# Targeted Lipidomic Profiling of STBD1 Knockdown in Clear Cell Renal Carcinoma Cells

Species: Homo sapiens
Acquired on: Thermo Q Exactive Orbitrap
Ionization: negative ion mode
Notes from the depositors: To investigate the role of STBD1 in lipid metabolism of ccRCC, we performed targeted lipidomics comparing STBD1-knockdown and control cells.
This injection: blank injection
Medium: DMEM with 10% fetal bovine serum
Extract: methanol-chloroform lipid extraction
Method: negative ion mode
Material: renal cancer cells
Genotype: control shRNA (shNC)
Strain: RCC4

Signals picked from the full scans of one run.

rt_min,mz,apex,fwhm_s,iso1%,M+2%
18.51,346.882,5.3e4,109,-,-
18.51,497.106,1.9e4,73,-,-
18.51,1665.955,1.4e4,13,-,-
18.54,532.719,2.4e4,57,-,-
18.54,266.152,2.1e4,77,-,-
18.54,209.849,1.8e4,36,-,-
18.54,237.108,1.4e4,133,-,-
18.57,276.833,4.4e4,174,-,-
18.57,266.804,3.9e4,127,-,-
18.57,257.212,2.1e4,135,-,-
18.57,336.789,1.6e4,127,-,-
18.57,253.181,1.4e4,60,-,-
18.57,221.082,1.3e4,51,-,-
18.57,367.245,1.1e4,33,-,-
18.60,404.776,2.1e4,125,-,-
18.62,444.674,1.4e4,39,-,-
18.62,385.953,1.1e4,39,-,-
18.65,270.798,4.4e4,125,-,-
18.65,305.849,2.4e4,112,-,-
18.65,489.754,1.4e4,85,-,-
18.65,497.786,1.2e4,20,-,-
18.65,209.081,1.2e4,24,-,-
18.65,386.715,1.2e4,46,-,-
18.68,239.760,1.7e4,91,-,-
18.68,281.212,1.4e4,209,-,-
18.68,321.814,1.3e4,42,-,-
18.71,303.852,2.5e4,149,-,-
18.71,348.879,2.4e4,52,-,-
18.71,213.149,2.2e4,264,-,-
18.71,218.931,1.4e4,11,-,-
18.71,520.693,1.4e4,125,-,-
18.73,280.827,2.9e4,157,-,-
18.73,462.735,2.5e4,78,-,-
18.73,210.842,1.8e4,98,-,-
18.73,390.870,1.4e4,14,-,-
18.73,352.909,1.3e4,15,-,-
18.73,361.872,1.2e4,18,-,-
18.76,495.109,4.4e4,152,-,-
18.76,297.817,1.9e4,41,-,-
18.76,232.931,1.8e4,63,-,-
